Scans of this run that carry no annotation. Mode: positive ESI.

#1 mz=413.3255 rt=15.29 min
[54.992] 280
[57.915] 262
[67.055] 606
[69.071] 328
[71.086] 679
[81.070] 1000
[86.097] 330
[95.086] 696
[99.081] 482
[107.953] 274
[109.065] 338
[109.101] 591
[117.091] 301
[123.117] 291
[130.862] 288
[135.117] 585
[142.854] 261
[247.227] 279
[261.221] 536
[279.232] 747
[319.194] 373
[320.199] 301
[335.204] 291
[342.672] 323

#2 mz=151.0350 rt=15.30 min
[68.943] 19
[68.983] 32
[68.994] 46
[77.999] 822
[82.014] 61
[87.005] 1000
[89.009] 24
[90.009] 53
[95.086] 29
[96.010] 18
[99.010] 16
[99.014] 25
[100.025] 106
[105.004] 34
[109.065] 31
[109.102] 20
[110.009] 91
[110.020] 358
[110.072] 51
[111.080] 70
[113.964] 289
[118.035] 18
[123.040] 16
[124.087] 15
[128.019] 297
[131.974] 111
[146.030] 33
[151.035] 54

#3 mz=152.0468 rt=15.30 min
[69.994] 39
[79.000] 241
[88.005] 1000
[91.009] 30
[97.010] 125
[100.011] 12
[100.014] 72
[111.021] 738
[115.964] 140
[116.972] 27
[133.975] 92
[138.980] 85
[139.988] 18

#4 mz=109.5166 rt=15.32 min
[68.994] 37
[70.066] 40
[77.999] 1000
[79.000] 264
[87.005] 880
[88.005] 805

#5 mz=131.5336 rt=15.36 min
[54.938] 31
[61.081] 34
[79.000] 279
[88.005] 1000
[97.010] 94
[111.021] 48
[115.964] 193

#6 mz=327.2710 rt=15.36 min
[70.958] 26
[77.006] 628
[95.016] 1000
[97.101] 39
[109.102] 40
[114.927] 27
[117.037] 37
[118.032] 163
[131.051] 31
[147.084] 32
[173.099] 33
[178.123] 25
[220.238] 30
[262.895] 42
[267.173] 29
[309.260] 82
[321.926] 30
[327.271] 920

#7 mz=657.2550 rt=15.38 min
[64.888] 22
[311.138] 57
[371.159] 45
[497.218] 194
[511.234] 200
[513.326] 22
[521.218] 39
[525.250] 131
[526.256] 28
[541.208] 117
[553.243] 28
[555.222] 138
[565.206] 56
[569.238] 178
[570.247] 1000
[597.232] 49
[601.468] 22
[625.224] 51
[657.253] 567

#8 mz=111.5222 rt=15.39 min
[70.066] 71
[79.000] 224
[79.997] 174
[88.005] 1000
[89.002] 893
[91.006] 47
[97.010] 93
[98.008] 49

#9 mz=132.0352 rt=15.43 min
[57.936] 23
[61.024] 21
[68.047] 26
[78.999] 120
[79.997] 110
[88.005] 1000
[89.002] 733
[91.010] 24
[97.010] 187
[98.008] 100
[98.011] 19
[100.014] 74
[111.020] 195
[112.018] 134
[115.964] 140
[115.968] 23
[117.960] 104

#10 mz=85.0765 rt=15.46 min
[58.066] 113
[68.050] 139
[74.001] 17
[85.077] 1000

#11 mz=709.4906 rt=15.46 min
[145.016] 22
[167.037] 16
[171.031] 24
[179.037] 27
[181.052] 34
[189.005] 35
[193.052] 22
[195.068] 39
[197.047] 20
[199.026] 70
[209.083] 33
[213.042] 137
[217.037] 90
[223.099] 18
[227.058] 73
[231.053] 52
[239.058] 25
[241.073] 21
[267.089] 28
[269.104] 19
[281.105] 49
[295.120] 136
[363.179] 75
[364.201] 35
[365.198] 1000
[383.209] 113
[406.225] 74
[424.235] 16

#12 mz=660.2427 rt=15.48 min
[73.948] 12
[129.066] 21
[130.050] 27
[147.077] 14
[213.914] 16
[413.134] 13
[428.185] 38
[442.201] 26
[443.207] 14
[469.186] 43
[477.877] 15
[513.177] 63
[523.196] 18
[525.214] 524
[555.181] 14
[555.226] 89
[557.240] 1000
[573.232] 23
[601.229] 557
[601.285] 27
[616.252] 21
[660.242] 225

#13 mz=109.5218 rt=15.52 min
[65.064] 14
[65.993] 12
[68.050] 22
[68.891] 11
[69.045] 20
[72.938] 28
[77.002] 18
[77.999] 1000
[79.899] 12
[83.061] 11
[86.007] 35
[87.005] 843
[89.009] 13
[90.948] 12
[96.010] 13

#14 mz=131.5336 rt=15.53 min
[68.934] 24
[79.000] 225
[80.023] 26
[88.005] 1000
[88.976] 28
[97.010] 40
[100.011] 26
[104.028] 28
[111.020] 58
[115.964] 149
[116.972] 39

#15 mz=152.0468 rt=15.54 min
[69.994] 32
[79.000] 250
[88.005] 1000
[91.009] 32
[97.010] 142
[98.962] 11
[100.011] 12
[100.014] 83
[111.021] 720
[115.964] 130
[116.972] 33
[133.975] 83
[138.980] 95
[139.988] 14

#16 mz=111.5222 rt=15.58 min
[61.931] 22
[69.070] 24
[70.066] 135
[73.033] 20
[79.000] 196
[79.997] 177
[88.005] 1000
[89.003] 561
[91.006] 33
[97.010] 81
[98.008] 65
[98.962] 23
[100.935] 24
[106.906] 21

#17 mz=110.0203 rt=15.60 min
[68.994] 25
[70.085] 14
[72.938] 30
[77.999] 1000
[87.005] 589
[90.948] 19

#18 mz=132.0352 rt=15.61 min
[68.945] 21
[78.999] 188
[79.997] 100
[88.005] 1000
[89.002] 778
[91.009] 39
[97.010] 88
[98.008] 73
[100.014] 44
[111.020] 108
[112.018] 77
[115.964] 145
[116.972] 47
[117.960] 38

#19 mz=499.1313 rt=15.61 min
[53.079] 37
[82.064] 38
[85.984] 34
[148.974] 83
[176.969] 1000
[186.990] 62
[188.969] 95
[190.985] 200
[200.969] 94
[202.985] 528
[216.067] 164
[220.995] 80
[233.032] 430
[236.991] 98
[248.990] 54
[251.042] 115
[256.983] 40
[263.006] 924
[293.053] 531
[312.867] 42
[319.068] 63
[323.026] 95
[334.079] 56
[353.074] 402

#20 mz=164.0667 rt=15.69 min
[72.938] 45
[82.014] 448
[83.074] 49
[100.025] 1000
[110.064] 41
[113.964] 136
[118.035] 287
[123.041] 199
[125.153] 42
[133.084] 84
[140.972] 73
[141.051] 90
[146.063] 190

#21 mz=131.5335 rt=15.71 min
[61.019] 30
[78.999] 266
[88.005] 1000
[97.010] 48
[100.014] 66
[111.021] 102
[115.964] 171

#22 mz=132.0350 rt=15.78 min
[54.054] 20
[79.000] 192
[79.997] 93
[88.005] 1000
[89.002] 722
[91.009] 44
[97.010] 126
[98.008] 99
[100.011] 30
[100.014] 90
[111.021] 137
[112.018] 106
[115.964] 155
[116.972] 53
[117.960] 60

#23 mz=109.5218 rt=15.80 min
[65.030] 13
[65.993] 14
[68.050] 15
[68.994] 21
[69.045] 22
[72.938] 29
[74.998] 27
[77.002] 30
[77.999] 1000
[81.071] 14
[87.005] 808
[89.009] 28
[90.948] 12
[98.014] 23
[104.972] 10

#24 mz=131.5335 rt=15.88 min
[62.909] 33
[76.081] 28
[79.000] 306
[88.005] 1000
[97.010] 124
[111.021] 112
[115.964] 113
[116.973] 26
[129.971] 27

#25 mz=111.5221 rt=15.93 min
[67.958] 28
[70.066] 186
[70.992] 35
[78.999] 214
[79.997] 130
[85.076] 36
[88.005] 1000
[89.002] 793
[91.006] 59
[97.010] 102
[98.008] 116

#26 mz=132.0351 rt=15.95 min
[59.017] 21
[78.999] 205
[79.997] 170
[88.005] 1000
[89.002] 698
[91.009] 37
[97.010] 132
[98.008] 101
[100.014] 53
[111.021] 155
[112.018] 123
[115.964] 147
[116.972] 60
[117.960] 89
[118.968] 23

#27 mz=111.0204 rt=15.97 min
[68.963] 46
[70.066] 176
[77.999] 145
[79.000] 397
[85.012] 44
[87.004] 76
[88.005] 1000
[97.010] 100

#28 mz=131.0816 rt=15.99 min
[65.043] 23
[74.904] 27
[77.999] 29
[79.000] 236
[88.005] 1000
[97.010] 149
[111.021] 86
[115.964] 154

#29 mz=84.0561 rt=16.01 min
[56.050] 1000
[57.053] 701
[60.944] 37
[84.056] 939

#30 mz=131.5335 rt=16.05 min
[54.041] 36
[56.940] 45
[62.991] 38
[79.000] 310
[88.005] 1000
[97.010] 135
[110.002] 38
[111.020] 121
[115.964] 182

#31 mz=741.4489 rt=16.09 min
[128.964] 33
[172.005] 53
[186.021] 25
[277.112] 61
[294.115] 34
[303.128] 42
[328.135] 86
[330.151] 152
[331.134] 32
[332.167] 199
[333.151] 108
[334.168] 28
[335.166] 629
[346.146] 46
[348.162] 111
[350.177] 576
[354.151] 26
[356.166] 57
[357.185] 41
[358.183] 339
[362.165] 30
[376.193] 323
[399.208] 111
[400.192] 88
[417.220] 1000
[461.210] 191
[638.419] 27
[697.460] 667

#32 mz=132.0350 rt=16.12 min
[78.098] 24
[78.997] 27
[78.999] 137
[79.997] 82
[83.926] 23
[88.005] 1000
[89.002] 718
[91.009] 26
[97.010] 186
[98.008] 120
[100.011] 34
[100.014] 42
[111.021] 220
[112.018] 146
[115.895] 28
[115.964] 169
[116.972] 54
[117.960] 39
[118.968] 30

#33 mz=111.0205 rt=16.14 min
[60.898] 35
[70.066] 336
[72.937] 33
[76.104] 31
[79.000] 299
[88.005] 1000
[94.066] 41

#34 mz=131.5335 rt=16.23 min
[79.000] 249
[88.005] 1000
[97.010] 141
[100.088] 30
[103.077] 26
[111.021] 110
[115.964] 154
[116.972] 39

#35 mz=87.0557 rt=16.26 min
[53.039] 15
[59.061] 56
[66.083] 13
[70.066] 1000
[87.056] 188

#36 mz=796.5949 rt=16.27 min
[60.081] 12
[100.112] 167
[111.092] 12
[112.087] 18
[139.016] 18
[184.073] 112
[185.077] 17
[198.089] 1000

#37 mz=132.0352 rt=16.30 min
[78.999] 148
[79.997] 64
[88.005] 1000
[89.002] 711
[97.010] 129
[98.008] 74
[100.014] 73
[111.020] 194
[112.018] 107
[113.089] 31
[115.964] 126
[116.972] 53
[117.960] 62

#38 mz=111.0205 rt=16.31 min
[70.066] 267
[78.000] 35
[79.000] 200
[88.005] 1000
[97.010] 81

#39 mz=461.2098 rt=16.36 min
[72.938] 28
[89.964] 37
[172.006] 37
[277.113] 48
[294.115] 49
[303.128] 27
[308.032] 31
[308.132] 25
[328.135] 88
[330.151] 156
[332.167] 173
[346.146] 66
[348.163] 145
[350.177] 528
[356.167] 75
[358.183] 365
[365.096] 26
[376.193] 340
[392.210] 51
[397.193] 37
[399.208] 83
[400.194] 48
[415.203] 52
[417.219] 1000
[420.239] 40
[438.250] 28
[448.507] 25
[461.206] 71

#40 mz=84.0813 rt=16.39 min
[56.050] 1000
[57.054] 898
[60.898] 40
[84.081] 136

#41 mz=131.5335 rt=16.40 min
[54.946] 33
[78.999] 268
[79.092] 37
[88.005] 1000
[97.010] 145
[111.021] 104
[115.964] 117
[116.972] 54

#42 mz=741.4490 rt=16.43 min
[57.920] 40
[66.086] 36
[95.068] 40
[106.855] 41
[172.005] 54
[211.045] 61
[277.112] 97
[324.108] 41
[328.134] 89
[330.152] 135
[331.171] 49
[332.166] 174
[333.151] 128
[334.170] 49
[335.166] 556
[348.162] 81
[350.177] 574
[358.183] 247
[374.177] 65
[376.193] 329
[399.210] 99
[417.220] 1000
[461.209] 135
[697.461] 653

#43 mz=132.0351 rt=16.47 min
[59.020] 30
[60.043] 29
[62.964] 32
[72.924] 32
[77.884] 28
[78.999] 164
[79.997] 48
[86.097] 37
[88.005] 1000
[89.002] 593
[97.010] 130
[98.007] 123
[100.014] 64
[111.021] 151
[112.018] 127
[115.964] 116
[116.972] 50
[117.960] 71

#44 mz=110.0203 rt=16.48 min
[68.994] 33
[69.045] 26
[72.938] 34
[77.999] 1000
[87.005] 743
[90.948] 16
[96.010] 17

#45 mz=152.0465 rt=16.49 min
[69.994] 31
[78.999] 229
[82.053] 12
[88.005] 1000
[91.009] 33
[97.010] 135
[98.962] 11
[100.011] 15
[100.014] 77
[109.076] 20
[111.021] 729
[111.092] 13
[115.964] 135
[116.972] 34
[133.975] 86
[138.980] 96
[139.988] 19

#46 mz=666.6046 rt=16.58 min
[90.037] 29
[97.104] 30
[106.069] 30
[121.014] 56
[137.008] 192
[153.003] 382
[153.140] 32
[155.019] 250
[171.014] 1000
[178.035] 44
[184.073] 77
[194.030] 84
[224.132] 31
[262.908] 32
[323.885] 41
[383.354] 36
[391.306] 399
[407.301] 39
[414.322] 39
[451.006] 32
[471.018] 34
[625.577] 43
[643.586] 415

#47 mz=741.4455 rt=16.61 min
[83.918] 44
[100.902] 47
[141.889] 45
[143.003] 50
[156.990] 80
[167.036] 62
[174.989] 55
[181.053] 67
[184.073] 316
[185.011] 75
[189.006] 125
[195.068] 67
[203.022] 58
[206.881] 48
[215.032] 56
[225.042] 66
[255.063] 102
[269.079] 83
[295.095] 56
[337.167] 84
[351.180] 58
[390.459] 46
[415.035] 50
[419.220] 127
[428.686] 51
[535.419] 53
[696.509] 59
[699.460] 1000

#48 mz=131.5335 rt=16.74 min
[58.059] 32
[78.999] 264
[88.005] 1000
[97.010] 127
[100.015] 46
[111.021] 154
[115.964] 193
[116.972] 40

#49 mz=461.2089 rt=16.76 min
[64.060] 31
[121.053] 33
[277.112] 49
[328.135] 84
[330.151] 142
[332.167] 164
[346.146] 65
[348.162] 153
[350.177] 536
[350.201] 46
[356.167] 61
[358.183] 306
[359.832] 35
[376.193] 412
[399.209] 58
[415.205] 53
[417.219] 1000
[419.224] 41
[425.931] 37
[433.238] 81
[438.248] 39

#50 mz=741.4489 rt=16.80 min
[100.913] 39
[132.961] 38
[159.987] 42
[211.045] 120
[218.225] 37
[277.113] 73
[303.127] 54
[328.135] 87
[330.152] 147
[332.167] 199
[333.151] 152
[334.169] 64
[335.166] 786
[348.162] 109
[350.177] 581
[356.166] 54
[357.187] 51
[358.183] 395
[369.703] 41
[376.194] 323
[399.209] 49
[400.193] 66
[417.220] 1000
[461.208] 125
[697.460] 649
[731.204] 41

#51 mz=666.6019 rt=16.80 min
[98.961] 26
[121.014] 28
[129.913] 24
[137.009] 200
[153.003] 426
[155.019] 215
[162.040] 31
[171.014] 1000
[178.035] 39
[194.030] 67
[349.701] 31
[389.290] 56
[391.306] 368
[414.321] 51
[460.761] 28
[643.587] 303

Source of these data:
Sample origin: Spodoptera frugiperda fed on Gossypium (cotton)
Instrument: Q Exactive
Preparation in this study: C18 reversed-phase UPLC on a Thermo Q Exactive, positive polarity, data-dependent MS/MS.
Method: C18 reversed phase UPLC, positive mode, Q Exactive
Material: larval faeces
Dataset: Massive Cotton pos gutcontent faeces
MassIVE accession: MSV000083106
